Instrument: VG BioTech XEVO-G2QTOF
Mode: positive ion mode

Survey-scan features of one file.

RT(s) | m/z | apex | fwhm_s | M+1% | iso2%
114 | 308.084 | 2.7e2 | 1 | - | -
114 | 137.064 | 2.8e2 | 1 | - | -
114 | 133.107 | 4.4e2 | 1 | - | -
115 | 373.116 | 2.7e2 | 2 | - | -
115 | 133.105 | 3.2e2 | 1 | - | -
115 | 212.059 | 3.5e2 | 1 | - | -
116 | 425.023 | 2.8e2 | 2 | - | -
116 | 152.056 | 3.0e2 | 2 | - | -
116 | 137.060 | 2.9e2 | 4 | - | -
116 | 182.987 | 2.8e2 | 1 | - | -
116 | 299.118 | 3.2e2 | 1 | - | -
116 | 141.958 | 4.5e2 | 5 | 8 | -
117 | 307.087 | 3.2e2 | 1 | - | -
117 | 147.051 | 2.9e2 | 1 | - | -
117 | 110.020 | 3.0e2 | 1 | - | -
117 | 241.153 | 5.9e2 | 2 | - | -
117 | 299.113 | 3.0e2 | 2 | - | -
118 | 133.105 | 6.0e2 | 2 | - | -
118 | 372.108 | 4.4e2 | 1 | 22 | -
118 | 158.003 | 3.1e2 | 1 | - | -
119 | 196.064 | 3.4e2 | 0 | - | -
119 | 241.152 | 4.6e2 | 2 | - | -
121 | 186.961 | 4.4e2 | 1 | - | -
121 | 342.145 | 5.2e2 | 1 | - | -
121 | 130.968 | 4.1e2 | 1 | 10 | -
121 | 229.160 | 3.5e2 | 1 | - | -
121 | 181.087 | 3.2e2 | 2 | - | -
121 | 343.146 | 3.2e2 | 1 | - | -
121 | 128.948 | 2.7e2 | 1 | - | -
121 | 158.002 | 4.2e2 | 1 | - | -
121 | 186.957 | 4.9e2 | 4 | - | -
121 | 229.153 | 4.2e2 | 2 | - | -
121 | 361.140 | 2.9e2 | 2 | - | -
122 | 444.175 | 2.7e2 | 1 | - | -
123 | 110.019 | 3.4e2 | 1 | - | -
123 | 229.154 | 3.2e2 | 1 | - | -
123 | 132.100 | 3.7e2 | 2 | - | -
123 | 195.068 | 6.6e2 | 3 | - | -
123 | 111.020 | 2.9e2 | 4 | - | -
125 | 141.957 | 4.8e2 | 2 | - | -
125 | 203.083 | 4.6e2 | 2 | - | -
125 | 221.092 | 4.0e2 | 3 | - | -
125 | 279.094 | 3.0e2 | 2 | - | -
125 | 127.039 | 4.2e2 | 2 | - | -
125 | 286.093 | 3.9e2 | 2 | - | -
125 | 163.061 | 5.4e2 | 3 | - | -
125 | 145.049 | 4.4e2 | 3 | - | -
125 | 275.111 | 2.8e2 | 1 | - | -
126 | 229.057 | 2.7e2 | 1 | - | -
126 | 308.090 | 3.6e2 | 1 | - | -
126 | 144.048 | 3.5e2 | 2 | - | -
126 | 175.120 | 2.9e2 | 3 | - | -
126 | 178.124 | 3.0e2 | 1 | 17 | -
127 | 178.127 | 3.7e2 | 2 | - | -
128 | 538.125 | 5.2e2 | 2 | - | -
128 | 144.065 | 5.6e2 | 2 | - | -
128 | 286.139 | 3.8e2 | 1 | - | -
128 | 111.021 | 3.0e2 | 2 | - | -
129 | 141.959 | 5.3e2 | 5 | - | -
130 | 182.987 | 3.1e2 | 1 | - | -
130 | 130.965 | 3.8e2 | 1 | - | -
130 | 271.072 | 3.7e2 | 1 | - | -
130 | 130.968 | 2.9e2 | 1 | - | -
131 | 271.076 | 4.3e2 | 2 | - | -
131 | 110.021 | 3.7e2 | 2 | - | -
131 | 158.002 | 3.1e2 | 1 | - | -
131 | 186.956 | 6.0e2 | 2 | - | -
131 | 324.096 | 2.9e2 | 1 | - | -
131 | 180.063 | 5.0e2 | 1 | - | -
131 | 538.130 | 3.0e2 | 1 | - | -
131 | 130.967 | 3.3e2 | 3 | - | -
132 | 180.067 | 5.9e2 | 3 | 20 | -
132 | 110.017 | 2.7e2 | 1 | - | -
132 | 227.071 | 4.2e2 | 1 | - | -
132 | 192.067 | 6.5e2 | 1 | - | -
133 | 129.038 | 2.8e2 | 0 | - | -
133 | 186.958 | 4.8e2 | 1 | - | -
133 | 211.080 | 4.7e2 | 1 | - | -
133 | 111.019 | 4.2e2 | 1 | - | -
134 | 145.050 | 2.7e2 | 1 | - | -
134 | 128.952 | 3.0e2 | 1 | - | -
135 | 101.041 | 2.7e2 | 1 | - | -
135 | 129.037 | 5.0e2 | 3 | - | -
135 | 182.987 | 3.2e2 | 1 | - | -
135 | 147.065 | 2.7e2 | 1 | - | -
135 | 110.020 | 2.7e2 | 3 | - | -
135 | 139.040 | 5.9e2 | 1 | - | -
135 | 186.954 | 4.6e2 | 2 | - | -
135 | 130.966 | 3.6e2 | 2 | - | -
136 | 290.077 | 4.9e2 | 1 | - | -
136 | 147.070 | 2.7e2 | 1 | - | -
136 | 433.115 | 5.6e2 | 3 | 37 | -
136 | 271.062 | 3.9e2 | 1 | - | -
136 | 486.166 | 3.8e2 | 1 | - | -
136 | 433.121 | 3.8e2 | 2 | - | -
136 | 287.057 | 3.3e2 | 2 | - | -
136 | 522.043 | 3.0e2 | 1 | - | -
136 | 261.078 | 4.3e2 | 2 | - | -
136 | 451.126 | 3.0e2 | 1 | - | -
137 | 139.039 | 5.4e2 | 2 | - | -
137 | 486.160 | 3.6e2 | 4 | - | -
137 | 141.956 | 2.9e2 | 1 | - | -
137 | 522.048 | 2.7e2 | 0 | - | -
137 | 507.088 | 2.9e2 | 2 | - | -
138 | 253.129 | 3.0e2 | 1 | - | -
138 | 291.084 | 6.3e2 | 3 | 20 | -
138 | 306.042 | 4.2e2 | 2 | - | -
138 | 275.112 | 3.8e2 | 3 | - | -
139 | 306.038 | 5.7e2 | 1 | - | -
139 | 158.082 | 6.2e2 | 2 | - | -
139 | 236.130 | 4.9e2 | 1 | - | -
139 | 127.038 | 3.7e2 | 1 | - | -
139 | 365.191 | 2.8e2 | 1 | - | -
140 | 127.040 | 4.0e2 | 1 | 13 | -
140 | 111.020 | 3.6e2 | 1 | - | -
140 | 454.176 | 5.9e2 | 1 | - | -
140 | 327.051 | 4.5e2 | 1 | - | -
140 | 454.170 | 5.6e2 | 1 | - | -
140 | 236.129 | 3.1e2 | 1 | - | -
141 | 158.004 | 4.1e2 | 1 | - | -
141 | 131.049 | 5.9e2 | 2 | - | -
141 | 149.060 | 5.5e2 | 2 | - | -
141 | 455.173 | 2.8e2 | 1 | - | -
141 | 365.196 | 4.7e2 | 1 | - | -
142 | 128.951 | 2.9e2 | 1 | - | -
142 | 112.076 | 3.5e2 | 1 | - | -
142 | 320.129 | 2.9e2 | 1 | - | -
143 | 111.022 | 3.5e2 | 1 | - | -
143 | 320.136 | 4.8e2 | 1 | - | -
143 | 159.087 | 2.7e2 | 2 | - | -
143 | 385.111 | 4.3e2 | 3 | - | -
143 | 141.960 | 3.1e2 | 2 | - | -
143 | 279.098 | 2.8e2 | 1 | - | -
144 | 223.052 | 3.0e2 | 1 | - | -
144 | 559.179 | 3.0e2 | 2 | - | -
144 | 384.107 | 4.5e2 | 1 | - | -
144 | 110.019 | 3.9e2 | 1 | - | -
144 | 241.052 | 4.1e2 | 1 | - | -
144 | 485.207 | 3.5e2 | 1 | - | -
145 | 112.076 | 6.2e2 | 2 | - | -
145 | 140.071 | 4.4e2 | 2 | - | -
145 | 384.115 | 4.1e2 | 1 | - | -
145 | 320.134 | 4.6e2 | 2 | - | -
145 | 158.002 | 4.3e2 | 1 | - | -
145 | 373.047 | 3.0e2 | 1 | - | -
146 | 128.952 | 3.0e2 | 1 | - | -
146 | 141.960 | 5.0e2 | 1 | - | -
146 | 485.217 | 2.7e2 | 2 | - | -
146 | 162.056 | 4.6e2 | 2 | - | -
146 | 130.966 | 4.0e2 | 3 | - | -
146 | 389.040 | 4.4e2 | 1 | 38 | -
146 | 161.063 | 3.3e2 | 2 | - | -
146 | 110.021 | 3.1e2 | 2 | - | -
147 | 178.091 | 3.7e2 | 2 | - | -
147 | 349.023 | 2.7e2 | 1 | - | -
147 | 317.087 | 2.9e2 | 1 | - | -
147 | 225.074 | 6.2e2 | 1 | - | -
147 | 249.062 | 3.3e2 | 1 | - | -
147 | 334.066 | 2.8e2 | 1 | - | -
147 | 439.219 | 3.9e2 | 1 | - | -
147 | 145.049 | 3.8e2 | 2 | - | -
147 | 109.028 | 4.5e2 | 1 | - | -
149 | 358.098 | 4.3e2 | 1 | - | -
150 | 110.018 | 3.8e2 | 1 | - | -
151 | 182.985 | 3.2e2 | 1 | - | -
151 | 110.020 | 4.3e2 | 1 | - | -
151 | 186.957 | 5.7e2 | 8 | - | -
151 | 111.020 | 3.8e2 | 4 | - | -
152 | 199.987 | 2.8e2 | 2 | - | -
152 | 158.001 | 3.4e2 | 1 | - | -
152 | 225.076 | 5.4e2 | 3 | - | -
152 | 113.963 | 3.0e2 | 2 | - | -
152 | 158.004 | 4.0e2 | 2 | - | -
152 | 355.111 | 3.6e2 | 1 | - | -
153 | 319.128 | 5.1e2 | 2 | - | -
153 | 130.966 | 4.2e2 | 3 | - | -
153 | 220.121 | 3.0e2 | 1 | - | -
153 | 141.959 | 4.3e2 | 4 | - | -
153 | 355.120 | 3.5e2 | 1 | - | -
153 | 355.106 | 3.1e2 | 1 | - | -
153 | 159.964 | 2.8e2 | 1 | - | -
154 | 128.951 | 3.2e2 | 1 | - | -
154 | 355.116 | 3.1e2 | 1 | - | -
154 | 125.024 | 3.0e2 | 2 | - | -
155 | 199.059 | 3.3e2 | 2 | - | -
155 | 207.067 | 3.4e2 | 1 | - | -
155 | 111.022 | 2.8e2 | 1 | - | -
156 | 130.967 | 3.6e2 | 3 | - | -
156 | 158.002 | 3.8e2 | 2 | - | -
156 | 141.958 | 3.5e2 | 1 | - | -
157 | 400.147 | 6.1e2 | 3 | - | -
157 | 186.957 | 6.5e2 | 5 | - | -
158 | 238.090 | 2.7e2 | 1 | - | -
158 | 111.021 | 5.0e2 | 0 | - | -
159 | 110.020 | 4.4e2 | 1 | - | -
159 | 335.109 | 2.8e2 | 3 | - | -
160 | 141.959 | 3.9e2 | 2 | - | -
160 | 342.216 | 2.8e2 | 1 | - | -
160 | 342.210 | 2.9e2 | 2 | - | -
161 | 147.044 | 4.2e2 | 2 | - | -
161 | 309.097 | 3.2e2 | 1 | - | -
161 | 158.004 | 5.4e2 | 1 | - | -
162 | 321.093 | 5.1e2 | 1 | - | -
162 | 321.105 | 3.3e2 | 1 | - | -
162 | 186.958 | 5.0e2 | 1 | - | -
162 | 158.007 | 3.4e2 | 1 | - | -
162 | 557.129 | 3.3e2 | 2 | - | -
162 | 207.065 | 3.6e2 | 2 | - | -
163 | 277.069 | 3.5e2 | 2 | - | -
163 | 110.020 | 4.2e2 | 1 | - | -
165 | 130.969 | 3.8e2 | 1 | - | -
165 | 207.066 | 3.2e2 | 1 | - | -
166 | 321.096 | 3.8e2 | 1 | - | -
166 | 141.958 | 3.7e2 | 3 | - | -
167 | 339.105 | 4.5e2 | 1 | - | -
167 | 110.022 | 4.0e2 | 1 | - | -
167 | 111.020 | 3.7e2 | 1 | - | -
168 | 130.966 | 3.7e2 | 1 | - | -
169 | 158.003 | 3.3e2 | 2 | - | -
169 | 128.950 | 2.7e2 | 2 | - | -
169 | 186.958 | 5.6e2 | 1 | - | -
169 | 110.019 | 4.6e2 | 3 | - | -
169 | 334.038 | 3.2e2 | 1 | - | -
169 | 111.022 | 3.5e2 | 1 | - | -
169 | 141.957 | 2.8e2 | 3 | - | -
170 | 186.956 | 6.2e2 | 1 | - | -
170 | 189.074 | 5.8e2 | 2 | 17 | -
170 | 117.090 | 4.3e2 | 2 | - | -
170 | 334.032 | 4.0e2 | 1 | - | -
170 | 181.056 | 3.2e2 | 0 | - | -
170 | 529.239 | 3.4e2 | 1 | 24 | -
171 | 146.059 | 3.1e2 | 2 | - | -
171 | 325.101 | 2.9e2 | 1 | - | -
171 | 380.058 | 2.8e2 | 1 | - | -
171 | 181.054 | 5.5e2 | 1 | - | -
171 | 475.967 | 3.2e2 | 1 | - | -
171 | 344.107 | 2.7e2 | 1 | - | -
171 | 477.984 | 3.0e2 | 1 | - | -
171 | 536.123 | 4.5e2 | 1 | 43 | -
172 | 196.044 | 3.3e2 | 1 | - | -
172 | 182.048 | 5.0e2 | 2 | - | -
172 | 536.129 | 5.1e2 | 1 | - | -
172 | 155.034 | 5.8e2 | 2 | - | -
172 | 475.981 | 3.1e2 | 2 | - | -
172 | 307.172 | 3.0e2 | 2 | - | -
172 | 380.068 | 2.8e2 | 1 | - | -
172 | 196.049 | 2.7e2 | 2 | - | -
173 | 307.167 | 3.1e2 | 3 | - | -
173 | 177.054 | 2.9e2 | 2 | - | -
173 | 277.167 | 3.2e2 | 2 | - | -
173 | 324.091 | 4.9e2 | 1 | - | -
174 | 829.201 | 3.8e2 | 3 | - | -
174 | 205.097 | 2.8e2 | 0 | - | -
174 | 186.959 | 3.5e2 | 1 | - | -
174 | 339.106 | 3.3e2 | 3 | - | -
175 | 163.077 | 3.3e2 | 1 | - | -
175 | 191.031 | 5.3e2 | 1 | - | -
175 | 131.050 | 3.3e2 | 1 | - | -
175 | 158.004 | 2.9e2 | 1 | - | -
176 | 191.038 | 2.9e2 | 1 | - | -
176 | 141.958 | 3.4e2 | 4 | - | -
176 | 158.081 | 2.8e2 | 1 | - | -
177 | 130.968 | 4.1e2 | 2 | - | -
177 | 158.003 | 5.0e2 | 2 | - | -
178 | 346.154 | 2.7e2 | 1 | - | -
178 | 111.020 | 4.2e2 | 1 | - | -
178 | 141.961 | 3.0e2 | 1 | - | -
179 | 346.148 | 3.7e2 | 1 | - | -
179 | 367.077 | 3.2e2 | 1 | - | -
179 | 179.110 | 3.8e2 | 1 | - | -
179 | 199.987 | 3.0e2 | 1 | - | -
179 | 141.958 | 4.4e2 | 1 | - | -
179 | 949.262 | 4.8e2 | 2 | - | -
180 | 199.990 | 2.9e2 | 2 | - | -
180 | 128.951 | 4.0e2 | 1 | - | -
180 | 110.020 | 4.7e2 | 3 | - | -
181 | 949.276 | 3.5e2 | 1 | - | -
181 | 404.159 | 4.4e2 | 1 | - | -
181 | 440.039 | 4.6e2 | 0 | - | -
181 | 341.092 | 2.8e2 | 0 | - | -
181 | 425.085 | 5.3e2 | 2 | - | -
181 | 425.080 | 5.3e2 | 2 | - | -
181 | 226.076 | 4.0e2 | 1 | - | -
182 | 341.136 | 2.7e2 | 1 | - | -
182 | 415.157 | 4.8e2 | 1 | - | -
182 | 203.128 | 4.8e2 | 0 | - | -
182 | 467.069 | 4.2e2 | 1 | - | -
182 | 185.122 | 3.4e2 | 2 | - | -
182 | 224.069 | 3.2e2 | 1 | - | -
182 | 184.115 | 5.7e2 | 2 | - | -
182 | 404.153 | 4.2e2 | 2 | - | -
182 | 381.145 | 4.8e2 | 1 | - | -
182 | 548.038 | 2.9e2 | 1 | - | -
183 | 204.124 | 3.0e2 | 0 | - | -
183 | 203.131 | 5.6e2 | 2 | - | -
183 | 381.139 | 4.8e2 | 1 | 22 | -
183 | 111.022 | 3.0e2 | 1 | - | -
183 | 862.225 | 2.9e2 | 1 | 50 | -
184 | 131.069 | 4.6e2 | 3 | - | -
184 | 416.158 | 4.1e2 | 0 | - | -
184 | 189.049 | 3.5e2 | 1 | - | -
184 | 249.083 | 3.0e2 | 1 | - | -
184 | 503.003 | 2.8e2 | 1 | - | -
184 | 498.170 | 6.0e2 | 2 | - | -
184 | 249.091 | 3.1e2 | 3 | - | -
184 | 862.214 | 2.9e2 | 1 | - | -
184 | 422.022 | 6.4e2 | 2 | - | -
184 | 279.134 | 2.8e2 | 1 | - | -
184 | 368.101 | 3.7e2 | 2 | - | -
184 | 371.116 | 3.3e2 | 2 | - | -
184 | 370.117 | 6.6e2 | 2 | - | -
184 | 407.067 | 5.7e2 | 4 | - | -
184 | 235.074 | 4.9e2 | 2 | - | -
184 | 239.050 | 4.0e2 | 2 | - | -
184 | 249.086 | 5.4e2 | 2 | - | -
184 | 502.987 | 4.5e2 | 2 | - | -
184 | 259.124 | 3.6e2 | 2 | - | -
184 | 371.105 | 3.3e2 | 2 | - | -
186 | 760.230 | 3.5e2 | 4 | - | -
186 | 174.038 | 3.3e2 | 2 | - | -
187 | 110.019 | 4.7e2 | 1 | - | -
187 | 795.178 | 3.5e2 | 1 | 32 | -
187 | 252.107 | 4.1e2 | 2 | - | -
187 | 111.019 | 4.1e2 | 1 | - | -
187 | 189.051 | 3.1e2 | 1 | - | -
187 | 301.035 | 2.8e2 | 1 | - | -
187 | 130.160 | 3.0e2 | 2 | - | -
187 | 208.060 | 3.9e2 | 1 | - | -
187 | 277.168 | 4.3e2 | 1 | - | -
188 | 339.111 | 2.8e2 | 2 | - | -
188 | 130.968 | 4.3e2 | 4 | - | -
188 | 759.235 | 3.6e2 | 1 | - | -
188 | 1137.317 | 2.8e2 | 1 | - | -
189 | 186.956 | 6.5e2 | 2 | - | -
189 | 141.958 | 3.9e2 | 1 | - | -
189 | 1155.305 | 4.1e2 | 2 | - | -
190 | 369.111 | 3.9e2 | 1 | - | -
190 | 353.134 | 6.1e2 | 2 | - | -
191 | 130.160 | 3.9e2 | 0 | - | -
192 | 182.986 | 2.7e2 | 1 | - | -
192 | 130.156 | 2.8e2 | 1 | - | -
192 | 111.020 | 4.6e2 | 1 | - | -
193 | 130.966 | 4.2e2 | 5 | - | -
193 | 130.160 | 3.4e2 | 1 | - | -
193 | 158.003 | 4.9e2 | 4 | - | -
193 | 154.990 | 2.7e2 | 1 | - | -
195 | 110.020 | 5.6e2 | 4 | - | -
195 | 422.138 | 5.3e2 | 2 | - | -
195 | 369.117 | 5.3e2 | 1 | - | -
195 | 440.140 | 3.8e2 | 1 | 41 | -
195 | 1343.348 | 3.2e2 | 2 | - | -
196 | 779.176 | 3.1e2 | 2 | - | -
196 | 1138.287 | 4.7e2 | 1 | - | -
196 | 199.988 | 3.3e2 | 1 | - | -
197 | 369.119 | 4.3e2 | 1 | - | -
197 | 434.123 | 3.5e2 | 1 | - | -
197 | 354.140 | 2.8e2 | 2 | - | -
197 | 182.983 | 2.8e2 | 1 | - | -
198 | 374.124 | 3.7e2 | 2 | - | -
198 | 186.957 | 6.6e2 | 7 | - | -
200 | 186.960 | 4.0e2 | 0 | - | -
200 | 128.950 | 2.9e2 | 2 | - | -
200 | 775.210 | 2.7e2 | 2 | - | -
200 | 385.053 | 3.9e2 | 2 | - | -
201 | 741.235 | 6.0e2 | 1 | 27 | -
201 | 141.959 | 4.6e2 | 1 | - | -
201 | 176.045 | 3.1e2 | 1 | - | -
201 | 441.050 | 5.9e2 | 1 | - | -
201 | 393.141 | 2.9e2 | 1 | - | -
201 | 279.094 | 3.4e2 | 0 | - | -
201 | 174.969 | 3.0e2 | 1 | - | -
201 | 635.158 | 2.8e2 | 1 | - | -
201 | 182.983 | 2.7e2 | 1 | - | -
201 | 369.116 | 5.1e2 | 1 | - | -
201 | 414.083 | 3.8e2 | 2 | - | -
202 | 811.200 | 6.4e2 | 1 | - | -
202 | 433.187 | 3.7e2 | 2 | - | -
202 | 827.161 | 3.9e2 | 2 | 27 | -
202 | 409.108 | 5.0e2 | 1 | - | -
202 | 800.707 | 3.9e2 | 0 | - | -
202 | 209.044 | 3.1e2 | 2 | - | -
202 | 145.052 | 2.9e2 | 2 | - | -
202 | 325.112 | 5.8e2 | 2 | 23 | -
202 | 487.047 | 4.5e2 | 1 | - | -
202 | 609.138 | 3.2e2 | 1 | - | -
202 | 795.242 | 3.2e2 | 1 | - | -
202 | 665.116 | 6.0e2 | 2 | 33 | -
202 | 790.276 | 5.1e2 | 1 | - | -
202 | 826.165 | 4.7e2 | 2 | - | -
202 | 414.087 | 3.5e2 | 1 | - | -
202 | 800.214 | 4.3e2 | 1 | - | -
202 | 795.227 | 4.1e2 | 2 | 35 | -
202 | 607.639 | 3.5e2 | 1 | - | -
202 | 812.216 | 3.4e2 | 1 | - | -
202 | 774.224 | 3.0e2 | 2 | - | -
202 | 608.151 | 5.7e2 | 3 | 26 | -
202 | 418.171 | 4.4e2 | 1 | 21 | -
202 | 549.183 | 4.3e2 | 2 | - | -
202 | 378.023 | 3.8e2 | 2 | - | -
202 | 800.200 | 3.3e2 | 2 | 50 | -
